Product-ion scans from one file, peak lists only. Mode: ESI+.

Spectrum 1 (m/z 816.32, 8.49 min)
523.4461 (0.049) 537.4330 (0.247) 545.3743 (0.230) 546.4439 (0.120) 551.5334 (0.133) 557.4279 (0.084) 558.4945 (0.165) 559.4312 (1.000) 560.4813 (0.249) 571.4781 (0.118) 572.4277 (0.221) 573.3890 (0.506) 587.4832 (0.072) 797.4315 (0.048)

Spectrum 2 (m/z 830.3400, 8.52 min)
537.5764 (0.116) 550.5577 (0.102) 551.5253 (0.264) 558.3911 (0.105) 559.4146 (0.542) 560.4504 (0.275) 565.6091 (0.072) 571.4331 (0.262) 572.4547 (0.535) 573.4341 (1.000) 574.4404 (0.312) 585.4626 (0.130) 586.5714 (0.292) 587.4144 (0.310)

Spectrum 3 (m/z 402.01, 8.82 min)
163.0380 (0.101) 175.1749 (0.145) 270.3162 (0.094) 288.1330 (0.112) 316.3189 (0.079) 342.1360 (0.075) 355.4062 (0.076) 357.2673 (0.250) 372.2931 (0.233) 383.3537 (0.858) 384.2443 (1.000) 385.3663 (0.232) 392.3187 (0.121) 393.3185 (0.072)

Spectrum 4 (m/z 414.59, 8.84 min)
130.9505 (0.063) 163.0015 (0.660) 214.0865 (0.137) 252.1724 (0.112) 301.1449 (0.506) 317.1818 (0.039) 369.2650 (0.105) 381.2267 (0.492) 386.2207 (0.070) 395.3081 (1.000) 396.3198 (0.881) 397.2377 (0.264) 398.3269 (0.789) 399.3176 (0.061)

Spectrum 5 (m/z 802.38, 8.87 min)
523.5193 (0.300) 531.3417 (0.130) 537.4792 (0.221) 544.4064 (0.076) 545.4062 (1.000) 546.4659 (0.161) 551.4687 (0.059) 558.4066 (0.172) 559.4753 (0.844) 573.5128 (0.204) 769.5377 (0.097) 783.3837 (0.147) 784.4093 (0.055) 786.5211 (0.047)

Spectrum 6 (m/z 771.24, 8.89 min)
470.2592 (0.050) 568.4058 (0.083) 569.3186 (0.309) 570.3913 (0.514) 650.3665 (0.040) 651.3391 (0.242) 652.3491 (0.707) 653.5096 (0.160) 657.5419 (0.043) 669.3260 (0.166) 670.3115 (0.276) 735.5217 (0.158) 752.4034 (0.604) 753.4084 (1.000)

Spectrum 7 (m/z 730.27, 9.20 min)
303.3210 (0.278) 304.3324 (0.232) 319.2418 (0.852) 385.2397 (0.240) 386.1813 (0.304) 401.2032 (0.430) 410.2478 (0.243) 411.3358 (0.816) 529.3846 (0.786) 610.4155 (0.809) 611.3873 (1.000) 711.3585 (0.989) 712.4116 (0.528) 713.1502 (0.249)

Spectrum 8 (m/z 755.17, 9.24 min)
454.2023 (0.192) 455.2121 (0.084) 537.3593 (0.141) 554.2681 (0.824) 555.3527 (0.116) 636.3000 (0.892) 637.3472 (0.312) 638.4279 (0.100) 653.3524 (0.128) 654.2657 (0.334) 719.3942 (0.194) 736.3849 (0.437) 737.3489 (1.000) 738.4644 (0.178)

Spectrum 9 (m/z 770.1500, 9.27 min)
555.3615 (0.089) 568.3144 (0.257) 569.3115 (0.662) 570.3385 (0.138) 650.3254 (0.242) 651.3047 (0.928) 652.3605 (0.364) 653.4754 (0.084) 668.3629 (0.157) 669.2818 (0.344) 734.2988 (0.167) 751.3639 (0.501) 752.3438 (1.000) 753.4291 (0.169)

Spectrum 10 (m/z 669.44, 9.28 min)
568.3741 (1.000) 569.3713 (0.832) 570.3623 (0.118) 646.5015 (0.024) 650.3286 (0.525) 651.3188 (0.525)

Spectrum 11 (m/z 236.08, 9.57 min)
69.9686 (0.051) 109.9135 (0.446) 111.0279 (0.049) 137.9160 (0.106) 161.9904 (0.469) 163.0339 (0.125) 165.9356 (1.000) 166.9950 (0.146) 190.0726 (0.200) 191.1221 (0.078) 207.0495 (0.604) 208.1342 (0.162) 217.1078 (0.176) 218.1103 (0.165)

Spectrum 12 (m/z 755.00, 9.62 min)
454.1109 (0.273) 537.2539 (0.128) 553.6204 (0.151) 554.3366 (0.995) 555.4273 (0.248) 636.2810 (0.880) 637.3188 (0.479) 638.4300 (0.190) 653.3666 (0.172) 654.3012 (0.345) 719.3126 (0.144) 736.3550 (0.505) 737.3469 (1.000) 738.3671 (0.365)

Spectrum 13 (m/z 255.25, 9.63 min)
193.9973 (0.943) 195.0122 (1.000) 196.0937 (0.046) 211.9887 (0.065) 220.0999 (0.054) 226.0879 (0.028) 236.0430 (0.060) 237.0670 (0.959) 238.0650 (0.078) 239.1067 (0.115)

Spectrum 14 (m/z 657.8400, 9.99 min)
336.2139 (0.068) 362.1301 (0.034) 449.2940 (0.065) 538.3063 (0.069) 556.2869 (1.000) 557.2413 (0.292) 595.3885 (0.475) 596.3638 (0.171) 613.3522 (0.245) 614.2855 (0.102) 638.2455 (0.057) 639.2468 (0.776) 640.2985 (0.302) 641.3684 (0.055)

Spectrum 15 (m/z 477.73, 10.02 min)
237.0663 (0.106) 360.1583 (0.060) 378.1658 (0.164) 379.1036 (0.040) 415.2043 (1.000) 416.1958 (0.284) 417.1620 (0.047) 433.2244 (0.504) 434.1922 (0.174) 435.2242 (0.034) 458.1642 (0.292) 459.2518 (0.146) 460.2850 (0.058) 461.2741 (0.024)

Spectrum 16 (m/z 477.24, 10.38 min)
237.0867 (0.058) 360.1396 (0.030) 378.0576 (0.096) 415.1968 (1.000) 416.2042 (0.187) 433.2118 (0.497) 434.1644 (0.139) 458.1574 (0.268) 459.1440 (0.100)

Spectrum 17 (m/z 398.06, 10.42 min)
163.0798 (0.129) 240.1229 (0.116) 241.1316 (0.165) 251.1393 (0.189) 255.1925 (0.104) 283.2558 (0.133) 353.2903 (0.166) 365.3437 (0.127) 369.3148 (0.214) 379.1768 (1.000) 380.1931 (0.957) 381.2664 (0.262) 382.2985 (0.982) 383.4100 (0.105)

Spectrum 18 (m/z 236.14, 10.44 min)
69.9304 (0.057) 109.9288 (0.440) 137.8714 (0.139) 162.0069 (0.466) 163.0804 (0.104) 165.9261 (1.000) 166.9775 (0.130) 189.9701 (0.202) 191.0879 (0.082) 207.0083 (0.617) 208.0157 (0.200) 209.0492 (0.061) 217.0569 (0.175) 218.0052 (0.132)

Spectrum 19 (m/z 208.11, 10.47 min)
109.9649 (0.049) 161.9378 (0.756) 163.1261 (0.102) 164.0149 (0.024) 189.9601 (1.000) 190.9962 (0.161)

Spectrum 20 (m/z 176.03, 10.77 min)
114.0007 (0.032) 116.0155 (0.349) 129.9681 (0.283) 131.9848 (0.025) 147.0941 (0.024) 148.0509 (0.022) 156.9999 (1.000) 157.9881 (0.818) 158.9939 (0.137) 159.9251 (0.036)

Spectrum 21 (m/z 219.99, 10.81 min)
116.9150 (0.189) 119.9747 (0.370) 159.0019 (0.415) 173.1463 (0.315) 174.1301 (0.085) 176.0828 (0.573) 177.0204 (0.501) 177.8824 (0.256) 191.0923 (0.191) 192.0857 (0.115) 201.0689 (1.000) 202.0907 (0.825) 203.1267 (0.322)

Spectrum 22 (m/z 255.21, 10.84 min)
194.0350 (0.924) 195.1255 (1.000) 195.9958 (0.047) 212.0459 (0.029) 220.1715 (0.098) 237.0773 (0.840) 238.0956 (0.182) 239.1372 (0.055)

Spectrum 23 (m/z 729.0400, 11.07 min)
303.2786 (0.338) 319.2824 (0.277) 385.2893 (0.668) 386.2603 (0.166) 409.2812 (0.423) 527.3827 (0.209) 529.0806 (0.183) 609.4273 (0.754) 610.3743 (0.166) 611.3860 (0.237) 709.6361 (0.239) 710.4255 (1.000) 711.4098 (0.812) 712.3174 (0.333)

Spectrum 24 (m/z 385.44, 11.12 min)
253.2705 (0.192) 265.2266 (0.065) 267.1375 (0.073) 269.1843 (0.128) 270.2254 (0.066) 286.9524 (0.081) 340.2392 (0.207) 341.1839 (0.181) 342.2264 (0.068) 366.1296 (0.988) 367.1961 (1.000) 368.1691 (0.202) 369.3161 (0.067) 375.0451 (0.080)

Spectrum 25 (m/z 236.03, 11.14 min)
69.9497 (0.055) 109.9083 (0.420) 110.9721 (0.039) 138.0022 (0.104) 162.0018 (0.467) 163.0730 (0.070) 165.9181 (1.000) 167.0722 (0.102) 190.0588 (0.170) 191.0707 (0.063) 207.0269 (0.631) 208.0543 (0.116) 217.0001 (0.173) 218.0139 (0.141)

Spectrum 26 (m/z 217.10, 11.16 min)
123.0548 (0.284) 137.0292 (0.729) 137.9091 (0.040) 149.0365 (1.000) 150.0085 (0.178) 176.0000 (0.041) 189.0447 (0.772) 190.0436 (0.815) 199.1371 (0.140) 200.0389 (0.100)

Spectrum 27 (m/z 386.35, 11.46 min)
211.0539 (0.100) 238.2272 (0.084) 248.9791 (0.435) 252.9091 (0.039) 257.0451 (0.082) 286.0000 (0.044) 287.2711 (0.126) 315.2727 (0.040) 341.1378 (0.081) 367.2076 (0.897) 368.2604 (1.000) 369.1849 (0.135) 376.7273 (0.043)

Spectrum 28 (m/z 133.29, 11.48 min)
84.9523 (0.020) 85.9981 (1.000) 86.9668 (0.542) 87.9523 (0.021) 90.0022 (0.030) 92.9542 (0.023) 104.9707 (0.171) 105.9566 (0.057) 114.9953 (0.166) 116.0585 (0.092) 116.9564 (0.022)

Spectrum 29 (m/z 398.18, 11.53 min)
163.0654 (0.105) 240.1097 (0.156) 241.1595 (0.092) 251.0856 (0.176) 254.2028 (0.114) 266.1031 (0.111) 283.1296 (0.139) 284.1362 (0.095) 352.2018 (0.086) 369.3155 (0.158) 379.0490 (1.000) 380.1318 (0.894) 381.1921 (0.274) 382.3147 (0.671)

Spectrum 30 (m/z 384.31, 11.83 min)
203.1272 (0.448) 229.1079 (0.727) 236.1463 (0.113) 237.1328 (0.064) 246.1813 (0.093) 267.0015 (0.088) 286.0791 (0.138) 323.2228 (0.062) 340.1318 (0.143) 354.0867 (0.074) 365.2197 (1.000) 366.2293 (0.973) 367.1407 (0.264) 368.1338 (0.142)

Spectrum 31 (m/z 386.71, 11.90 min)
249.1806 (0.233) 313.1818 (0.050) 368.2473 (1.000) 369.3178 (0.113)

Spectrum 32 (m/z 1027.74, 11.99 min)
409.2721 (0.097) 410.4033 (0.119) 616.2479 (0.700) 617.2980 (1.000) 618.1749 (0.103) 683.3714 (0.075) 684.4514 (0.070) 906.5455 (0.021) 1009.6580 (0.180)

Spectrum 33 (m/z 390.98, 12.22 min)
160.9023 (0.091) 174.9462 (0.233) 230.1433 (0.159) 238.0148 (0.225) 238.9027 (0.115) 252.0525 (0.347) 253.0495 (0.131) 281.0484 (0.080) 292.1404 (0.110) 295.0104 (0.445) 306.1125 (0.090) 360.1877 (0.162) 375.2521 (0.144) 377.2610 (1.000)

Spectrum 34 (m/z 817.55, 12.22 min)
523.4695 (0.049) 537.5546 (0.223) 538.5538 (0.124) 545.4488 (0.227) 546.5281 (0.125) 551.4833 (0.127) 552.4836 (0.077) 559.3888 (1.000) 560.3911 (0.489) 561.4322 (0.072) 573.3970 (0.557) 574.3997 (0.312) 587.4498 (0.061) 799.4588 (0.039)

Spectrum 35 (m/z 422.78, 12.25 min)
191.0670 (0.339) 238.1473 (0.167) 239.1786 (0.092) 240.1859 (0.080) 252.1369 (0.068) 253.1144 (0.071) 386.2782 (0.058) 390.1857 (0.289) 391.2569 (0.063) 394.3769 (0.094) 404.1818 (0.281) 405.2383 (0.157) 407.3553 (1.000) 408.3017 (0.157)

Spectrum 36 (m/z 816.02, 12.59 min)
537.4868 (0.247) 538.6442 (0.116) 545.4420 (0.301) 546.4552 (0.168) 551.5353 (0.127) 557.4222 (0.143) 558.4041 (0.308) 559.4141 (1.000) 560.4291 (0.364) 571.3956 (0.150) 572.3677 (0.519) 573.3538 (0.485) 587.5557 (0.081) 797.2938 (0.102)

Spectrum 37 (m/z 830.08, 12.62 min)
537.4839 (0.124) 538.4493 (0.090) 551.5347 (0.324) 552.5691 (0.118) 559.4490 (0.502) 560.4625 (0.263) 565.4608 (0.076) 571.4055 (0.155) 572.3465 (0.333) 573.3931 (1.000) 574.3728 (0.388) 586.4846 (0.176) 587.4453 (0.302) 588.5221 (0.087)

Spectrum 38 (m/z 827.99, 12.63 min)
537.4680 (0.123) 549.4753 (0.262) 551.4874 (0.146) 557.4523 (0.319) 558.5394 (0.156) 559.5178 (0.473) 563.4472 (0.134) 570.2827 (0.049) 571.4133 (1.000) 572.4594 (0.325) 573.4986 (0.501) 574.5005 (0.041) 585.4179 (0.530) 809.4669 (0.085)

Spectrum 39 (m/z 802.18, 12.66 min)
523.4894 (0.260) 531.5323 (0.140) 537.4081 (0.236) 544.4041 (0.061) 545.3781 (0.894) 546.4107 (0.253) 557.4329 (0.077) 558.4307 (0.257) 559.4793 (1.000) 560.5225 (0.068) 572.5046 (0.072) 573.4423 (0.183) 769.4697 (0.093) 784.4826 (0.093)

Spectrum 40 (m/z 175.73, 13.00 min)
59.9139 (0.420) 111.9645 (0.030) 115.9191 (0.347) 116.9656 (0.021) 129.9765 (0.281) 132.0335 (0.022) 147.0907 (0.043) 148.0832 (0.031) 157.0341 (1.000) 157.9562 (0.797) 159.0328 (0.220)

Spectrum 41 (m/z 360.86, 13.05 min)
211.0963 (0.055) 213.1292 (0.100) 214.0597 (0.052) 221.1194 (0.100) 229.0688 (0.123) 245.0865 (1.000) 245.9918 (0.058) 293.3134 (0.067) 303.1896 (0.290) 304.1729 (0.258) 318.2256 (0.138) 342.1845 (0.197) 343.1002 (0.356) 344.2184 (0.147)

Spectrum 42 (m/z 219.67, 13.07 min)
120.0568 (0.238) 173.0909 (0.057) 175.9215 (0.243) 177.0821 (0.353) 201.1058 (1.000) 202.1727 (0.544)

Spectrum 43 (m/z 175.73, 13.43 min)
116.0091 (0.337) 116.9981 (0.026) 130.0562 (0.256) 132.0370 (0.022) 147.0537 (0.058) 148.0532 (0.033) 156.9488 (1.000) 157.9605 (0.722) 158.9295 (0.218)

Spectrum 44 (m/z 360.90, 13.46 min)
213.9410 (0.094) 221.1326 (0.086) 245.0558 (1.000) 263.1949 (0.099) 289.0396 (0.067) 290.2280 (0.064) 303.2017 (0.385) 304.2137 (0.236) 317.2139 (0.086) 318.2812 (0.168) 325.0850 (0.068) 342.1463 (0.167) 343.2275 (0.578) 344.2769 (0.066)

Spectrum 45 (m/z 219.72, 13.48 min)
119.9996 (0.122) 158.9550 (0.481) 173.0443 (0.219) 176.0405 (0.423) 177.0871 (0.124) 187.0000 (0.041) 190.9997 (0.175) 201.1054 (1.000) 202.0749 (0.344)

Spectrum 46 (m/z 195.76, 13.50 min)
69.9575 (0.031) 97.9275 (0.069) 124.9926 (0.135) 152.8889 (0.067) 167.0118 (1.000) 168.0969 (0.108) 177.0846 (0.028) 178.0987 (0.021)

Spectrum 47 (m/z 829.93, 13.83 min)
537.6284 (0.116) 550.5118 (0.055) 551.5220 (0.253) 552.5474 (0.083) 559.4778 (0.413) 560.5385 (0.247) 571.5670 (0.117) 572.4413 (0.367) 573.4691 (1.000) 574.4366 (0.379) 585.4135 (0.068) 586.4989 (0.112) 587.4861 (0.266) 588.4712 (0.095)

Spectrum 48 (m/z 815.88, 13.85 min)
523.5688 (0.070) 537.5685 (0.271) 538.5289 (0.096) 545.4838 (0.295) 546.4870 (0.107) 551.5609 (0.090) 557.4176 (0.079) 558.3736 (0.164) 559.3923 (1.000) 560.4523 (0.288) 571.5599 (0.056) 572.5427 (0.196) 573.5346 (0.536) 574.4470 (0.091)

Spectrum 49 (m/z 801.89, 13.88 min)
392.3436 (0.845) 410.4272 (0.148) 523.4941 (0.311) 531.4745 (0.201) 537.4435 (0.234) 538.4797 (0.119) 544.4111 (0.068) 545.3456 (1.000) 546.3697 (0.306) 558.6624 (0.105) 559.3893 (0.838) 560.4547 (0.166) 573.4604 (0.216) 783.4526 (0.130)

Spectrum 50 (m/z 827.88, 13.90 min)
537.4027 (0.180) 549.4837 (0.281) 551.4888 (0.222) 552.6534 (0.105) 553.6456 (0.102) 557.4398 (0.162) 559.4649 (0.430) 571.4595 (1.000) 572.5250 (0.401) 573.5156 (0.616) 574.4984 (0.142) 585.5494 (0.518) 808.4540 (0.099) 809.4550 (0.140)

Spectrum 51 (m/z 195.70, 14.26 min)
69.8970 (0.040) 97.9373 (0.059) 124.9930 (0.118) 152.9559 (0.083) 167.0257 (1.000) 168.1316 (0.111) 179.9955 (0.062)

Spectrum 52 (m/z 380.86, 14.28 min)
161.0777 (0.171) 226.0657 (0.166) 238.1528 (0.376) 239.1454 (0.314) 240.1341 (0.140) 252.0704 (0.210) 253.1299 (0.191) 290.0519 (0.281) 352.3871 (0.308) 353.2962 (0.116) 362.2345 (0.302) 363.2606 (0.419) 365.1305 (1.000) 366.3842 (0.316)

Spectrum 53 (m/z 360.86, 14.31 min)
145.1388 (0.037) 213.0773 (0.056) 214.0886 (0.065) 221.0965 (0.123) 229.1297 (0.071) 245.0161 (1.000) 246.1386 (0.050) 263.2166 (0.068) 293.1360 (0.044) 303.2390 (0.259) 304.2525 (0.215) 342.1722 (0.172) 343.1119 (0.404) 344.3001 (0.139)

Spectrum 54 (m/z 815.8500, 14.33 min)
392.3983 (0.043) 537.5096 (0.248) 545.4279 (0.136) 546.4850 (0.129) 551.4614 (0.131) 558.5118 (0.087) 559.4860 (1.000) 560.4730 (0.396) 571.4532 (0.063) 572.5289 (0.130) 573.4630 (0.555) 574.5054 (0.142) 796.3264 (0.125) 798.3022 (0.102)

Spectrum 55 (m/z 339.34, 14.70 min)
128.0944 (0.032) 149.1766 (0.027) 163.1320 (0.036) 170.1427 (0.047) 184.1816 (0.059) 198.2370 (0.041) 212.2314 (0.056) 226.2343 (0.051) 268.2250 (0.067) 303.2250 (0.550) 304.3331 (0.129) 320.2804 (0.043) 321.2028 (1.000) 322.2653 (0.223)

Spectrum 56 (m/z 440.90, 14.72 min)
162.0446 (0.138) 200.1820 (0.148) 201.0807 (0.105) 366.4107 (0.070) 393.2861 (0.473) 394.4231 (0.115) 395.0389 (0.080) 408.3073 (0.344) 409.1818 (0.158) 410.1237 (0.280) 412.4051 (0.142) 422.2804 (0.896) 423.3468 (1.000) 424.2235 (0.355)

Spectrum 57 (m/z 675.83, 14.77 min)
338.4082 (0.097) 504.2161 (0.070) 528.2502 (0.062) 546.3928 (0.122) 547.2093 (0.077) 557.3691 (0.059) 573.4156 (0.136) 613.3819 (0.079) 629.4076 (0.068) 630.3373 (0.126) 656.4290 (0.385) 657.4139 (1.000) 658.4960 (0.332) 659.3846 (0.124)

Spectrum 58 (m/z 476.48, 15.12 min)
237.1475 (0.030) 360.1896 (0.031) 378.1432 (0.093) 414.2949 (0.026) 415.2015 (1.000) 416.3001 (0.155) 433.2635 (0.725) 434.3174 (0.114) 457.1700 (0.034) 458.1753 (0.254) 459.2744 (0.078)

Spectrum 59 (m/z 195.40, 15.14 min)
69.9191 (0.028) 97.9071 (0.056) 124.9847 (0.141) 152.9928 (0.033) 166.1086 (0.046) 166.9886 (1.000) 168.1149 (0.113)

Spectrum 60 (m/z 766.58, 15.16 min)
554.2033 (0.093) 566.3452 (0.748) 567.3938 (0.263) 620.3593 (0.084) 648.2597 (1.000) 649.3934 (0.518) 650.4373 (0.178) 665.5102 (0.101) 666.1722 (0.203) 667.3362 (0.137) 731.4402 (0.122) 748.3885 (0.441) 749.4397 (0.868) 750.4006 (0.505)

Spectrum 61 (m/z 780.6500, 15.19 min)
554.2316 (0.077) 580.2590 (0.717) 581.4310 (0.257) 662.3841 (0.701) 663.4249 (0.277) 664.4450 (0.102) 679.4476 (0.104) 680.3317 (0.336) 681.5114 (0.108) 745.5186 (0.115) 749.5341 (0.140) 762.3967 (0.479) 763.3611 (1.000) 764.4406 (0.277)

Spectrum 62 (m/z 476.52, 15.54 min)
237.1035 (0.038) 360.1094 (0.046) 378.2409 (0.102) 415.2163 (1.000) 416.2650 (0.142) 432.2019 (0.022) 433.1959 (0.647) 434.3126 (0.117) 457.2960 (0.031) 458.1615 (0.321) 459.2137 (0.063)

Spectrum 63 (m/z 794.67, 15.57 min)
552.2310 (0.037) 594.3339 (0.625) 595.4153 (0.117) 675.4098 (0.033) 676.3155 (0.745) 677.4111 (0.286) 694.3279 (0.183) 695.5009 (0.037) 748.5458 (0.060) 759.4070 (0.152) 775.4095 (0.041) 776.3957 (0.316) 777.3002 (1.000) 778.4655 (0.232)

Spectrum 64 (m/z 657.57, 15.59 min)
336.3138 (0.069) 362.0846 (0.029) 449.3338 (0.057) 538.2271 (0.055) 556.2310 (1.000) 557.3923 (0.298) 595.4017 (0.529) 596.3842 (0.167) 613.4069 (0.259) 614.3309 (0.047) 625.9094 (0.031) 638.3431 (0.059) 639.3242 (0.810) 640.3486 (0.290)

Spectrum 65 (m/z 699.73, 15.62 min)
303.2715 (0.527) 319.2372 (0.177) 381.3812 (0.458) 385.2419 (1.000) 386.3654 (0.269) 397.2749 (0.128) 499.4498 (0.391) 552.5435 (0.192) 581.4597 (0.718) 582.4797 (0.370) 655.2179 (0.122) 680.3047 (0.221) 681.4927 (0.357) 682.3423 (0.150)

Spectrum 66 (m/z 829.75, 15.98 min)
551.5798 (0.169) 558.4545 (0.029) 559.4204 (0.401) 560.4026 (0.156) 565.5912 (0.055) 571.5852 (0.073) 572.4666 (0.358) 573.4431 (1.000) 574.4787 (0.253) 586.5454 (0.099) 587.4858 (0.277) 588.5922 (0.071) 810.3144 (0.070) 811.3636 (0.026)

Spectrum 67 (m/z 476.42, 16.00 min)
237.1235 (0.077) 360.2440 (0.056) 378.1172 (0.133) 414.2540 (0.029) 415.1946 (1.000) 416.1770 (0.091) 431.3364 (0.022) 433.2478 (0.674) 434.1861 (0.110) 457.1940 (0.046) 458.1504 (0.324) 459.2336 (0.075)

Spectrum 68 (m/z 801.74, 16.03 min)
523.5156 (0.303) 531.4232 (0.116) 532.4341 (0.075) 537.4711 (0.254) 544.4596 (0.135) 545.4422 (1.000) 546.4211 (0.226) 557.3698 (0.085) 558.4332 (0.373) 559.4904 (0.943) 572.4555 (0.112) 573.5856 (0.210) 782.5090 (0.098) 783.4034 (0.163)

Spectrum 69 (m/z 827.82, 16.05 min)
537.4816 (0.125) 549.4763 (0.194) 551.5086 (0.151) 557.5172 (0.277) 558.4940 (0.097) 559.4073 (0.431) 563.5992 (0.167) 571.4125 (1.000) 572.4617 (0.267) 573.5148 (0.494) 585.3812 (0.514) 586.5234 (0.048) 808.5033 (0.045) 809.2836 (0.062)

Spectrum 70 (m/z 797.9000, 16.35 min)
454.1504 (0.154) 537.2767 (0.155) 554.2794 (0.155) 596.3234 (0.761) 597.2856 (0.295) 678.3405 (0.816) 679.3676 (0.503) 680.3576 (0.190) 696.3419 (0.423) 697.3851 (0.125) 761.3796 (0.192) 778.4379 (0.334) 779.4022 (1.000) 780.4037 (0.391)

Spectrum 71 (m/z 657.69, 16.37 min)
336.1372 (0.064) 362.3235 (0.037) 449.2413 (0.061) 510.3648 (0.031) 538.2247 (0.052) 556.2712 (1.000) 557.3317 (0.295) 595.2498 (0.491) 596.3322 (0.205) 613.2586 (0.258) 614.3157 (0.092) 638.2808 (0.054) 639.2858 (0.734) 640.2816 (0.321)

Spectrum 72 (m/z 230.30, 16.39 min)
85.9824 (0.194) 114.0181 (0.208) 114.9233 (0.226) 115.8865 (0.999) 132.9830 (0.182) 159.0254 (0.233) 181.0520 (0.124) 183.1016 (0.440) 183.9859 (0.457) 186.1088 (0.117) 210.9893 (0.636) 212.0892 (0.988) 212.9934 (1.000) 214.0847 (0.153)

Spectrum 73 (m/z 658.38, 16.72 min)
336.1300 (0.073) 449.2477 (0.083) 538.3128 (0.063) 556.2397 (1.000) 557.2645 (0.340) 558.3665 (0.065) 595.3578 (0.583) 596.3146 (0.189) 597.3848 (0.053) 613.2565 (0.279) 614.3492 (0.108) 639.2597 (0.777) 640.2939 (0.354) 641.3542 (0.120)

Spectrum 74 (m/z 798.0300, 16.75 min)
537.3170 (0.105) 554.3564 (0.140) 596.3999 (0.737) 597.3790 (0.320) 678.3101 (0.780) 679.3373 (0.524) 680.4214 (0.185) 696.3219 (0.390) 697.3021 (0.142) 761.4184 (0.179) 762.5174 (0.107) 778.3809 (0.299) 779.3196 (1.000) 780.3967 (0.453)

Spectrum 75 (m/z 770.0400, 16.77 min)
454.1933 (0.122) 554.2638 (0.135) 568.3807 (0.665) 569.3658 (0.302) 650.3167 (0.754) 651.3123 (0.520) 652.3413 (0.168) 667.3652 (0.092) 668.2974 (0.318) 669.3354 (0.118) 733.4055 (0.143) 750.3655 (0.247) 751.3602 (1.000) 752.3326 (0.420)

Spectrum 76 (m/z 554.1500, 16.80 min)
229.1508 (0.076) 244.0925 (0.480) 309.2222 (0.056) 325.1421 (0.421) 326.1172 (1.000) 327.1370 (0.147) 343.0808 (0.446) 424.2574 (0.083) 439.1269 (0.132) 440.2610 (0.256) 441.2256 (0.062) 535.1922 (0.253) 536.2452 (0.374) 537.3423 (0.141)

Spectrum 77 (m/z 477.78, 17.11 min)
237.0204 (0.665) 263.1181 (0.125) 360.1536 (0.327) 378.0470 (1.000) 379.1660 (0.210) 415.1429 (0.452) 416.2130 (0.836) 417.2240 (0.175) 433.3263 (0.372) 434.2172 (0.588) 435.1292 (0.144) 458.2927 (0.112) 459.1719 (0.695) 460.1496 (0.336)

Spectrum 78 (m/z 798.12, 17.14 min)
454.2558 (0.136) 523.4656 (0.180) 537.3611 (0.246) 554.2578 (0.108) 596.3857 (0.705) 597.3658 (0.259) 678.3397 (0.787) 679.3513 (0.540) 680.3247 (0.201) 696.2759 (0.402) 761.4473 (0.181) 778.4484 (0.324) 779.3986 (1.000) 780.4750 (0.431)

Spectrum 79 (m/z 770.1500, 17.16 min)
455.1699 (0.097) 495.3987 (0.123) 523.5803 (0.131) 568.4891 (0.213) 569.3705 (0.546) 650.4043 (0.165) 651.3404 (0.787) 652.4610 (0.350) 668.3765 (0.116) 669.4011 (0.203) 734.5361 (0.149) 751.3892 (0.450) 752.4323 (1.000) 753.4684 (0.214)

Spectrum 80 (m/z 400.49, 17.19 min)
284.1343 (0.104) 286.2726 (0.135) 321.3636 (0.043) 337.1818 (0.044) 357.3636 (0.050) 365.3660 (0.164) 381.3448 (0.474) 382.2613 (1.000) 383.2828 (0.875) 384.2664 (0.419) 385.9052 (0.177) 390.7273 (0.052) 391.7273 (0.046) 392.7149 (0.192)

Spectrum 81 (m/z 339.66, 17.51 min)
149.0630 (0.037) 163.1155 (0.039) 184.1530 (0.058) 198.1169 (0.052) 212.1951 (0.070) 226.1390 (0.046) 240.0949 (0.068) 254.3211 (0.059) 268.1765 (0.049) 282.2779 (0.040) 303.2426 (0.531) 304.2546 (0.144) 321.2125 (1.000) 322.1464 (0.323)

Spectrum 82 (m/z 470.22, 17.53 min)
287.2983 (0.044) 288.3017 (0.107) 289.2722 (0.044) 315.2500 (0.740) 316.3546 (0.202) 328.2304 (0.092) 329.3516 (0.047) 427.3981 (0.201) 428.4175 (0.077) 441.4628 (1.000) 442.4503 (0.409) 451.2794 (0.155) 452.3753 (0.268) 453.4350 (0.139)

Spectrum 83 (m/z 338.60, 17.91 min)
163.1278 (0.034) 184.1417 (0.050) 191.1419 (0.045) 198.1914 (0.059) 212.1442 (0.042) 226.2220 (0.059) 240.2289 (0.072) 254.1431 (0.037) 268.3227 (0.052) 303.3109 (0.480) 304.2853 (0.090) 320.1339 (0.102) 321.1854 (1.000) 322.2806 (0.142)

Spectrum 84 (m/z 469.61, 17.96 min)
288.2183 (0.147) 289.2354 (0.050) 315.2234 (0.635) 316.3157 (0.120) 327.1870 (0.046) 328.3011 (0.153) 329.3279 (0.059) 427.5180 (0.158) 441.4787 (1.000) 442.5343 (0.449) 450.3047 (0.122) 451.2252 (0.286) 452.4000 (0.332) 453.2368 (0.057)

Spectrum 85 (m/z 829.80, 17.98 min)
537.4191 (0.177) 551.5212 (0.262) 552.4997 (0.117) 558.5247 (0.061) 559.4791 (0.458) 560.5312 (0.293) 571.5200 (0.128) 572.3977 (0.268) 573.4173 (1.000) 574.3875 (0.334) 586.4582 (0.177) 587.4901 (0.297) 588.4971 (0.073) 810.2774 (0.069)

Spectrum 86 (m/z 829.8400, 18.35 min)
537.5329 (0.140) 551.4813 (0.283) 552.5623 (0.116) 559.4578 (0.510) 560.4440 (0.285) 571.4831 (0.111) 572.4052 (0.290) 573.5120 (1.000) 574.5140 (0.356) 575.5428 (0.053) 585.6907 (0.053) 586.5071 (0.214) 587.5056 (0.300) 588.5200 (0.077)

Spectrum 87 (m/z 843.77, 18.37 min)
551.5598 (0.145) 565.6078 (0.134) 572.4747 (0.241) 573.4885 (0.889) 574.4570 (0.482) 575.4689 (0.124) 585.4222 (0.149) 586.4255 (0.458) 587.4146 (1.000) 588.4153 (0.294) 600.4529 (0.061) 601.4874 (0.166) 603.3757 (0.111) 745.5489 (0.068)

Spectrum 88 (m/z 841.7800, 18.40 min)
551.4846 (0.141) 559.4067 (0.037) 563.3871 (0.114) 564.3406 (0.097) 571.4462 (0.469) 572.3807 (0.377) 573.4821 (0.617) 574.4150 (0.069) 577.5505 (0.068) 585.3611 (1.000) 586.4653 (0.427) 587.5188 (0.219) 588.4698 (0.068) 599.5287 (0.231)

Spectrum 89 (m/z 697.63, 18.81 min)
549.4947 (0.024) 550.4282 (0.174) 551.5186 (1.000) 552.5207 (0.385) 560.5522 (0.041) 568.2245 (0.021) 598.3585 (0.035) 652.3927 (0.062) 653.3165 (0.032) 678.4470 (0.076) 679.4028 (0.307) 680.4731 (0.200) 681.3976 (0.068)

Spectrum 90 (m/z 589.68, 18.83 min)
291.3192 (0.088) 321.3184 (0.216) 335.0447 (0.093) 344.0416 (0.260) 347.2090 (0.254) 393.4131 (0.097) 473.3676 (0.200) 474.2283 (0.095) 528.1381 (0.090) 546.2807 (0.193) 570.5410 (0.368) 571.3869 (0.591) 572.2676 (1.000) 573.1965 (0.181)

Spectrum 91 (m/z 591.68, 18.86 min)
293.2402 (0.172) 299.2678 (0.479) 313.2422 (0.303) 321.2476 (0.873) 322.3590 (0.237) 327.3150 (0.171) 335.2558 (0.566) 349.3193 (0.351) 478.1383 (0.280) 560.4532 (0.190) 572.2770 (0.425) 573.1392 (0.493) 574.1440 (1.000) 575.3501 (0.324)

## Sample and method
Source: Streptomyces coelicolor
MS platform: LTQ FT
Preparation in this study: nanoDESI-MS directly from colonies on agar; polar and non-polar extraction solvents; LTQ FT instrument.
Material: colony on agar
Method: nanoDESI-MS non-polar
Treatment: untreated control
Time: day 5
Project: Streptomyces coelicolor vs. bacterial signaling molecules
MassIVE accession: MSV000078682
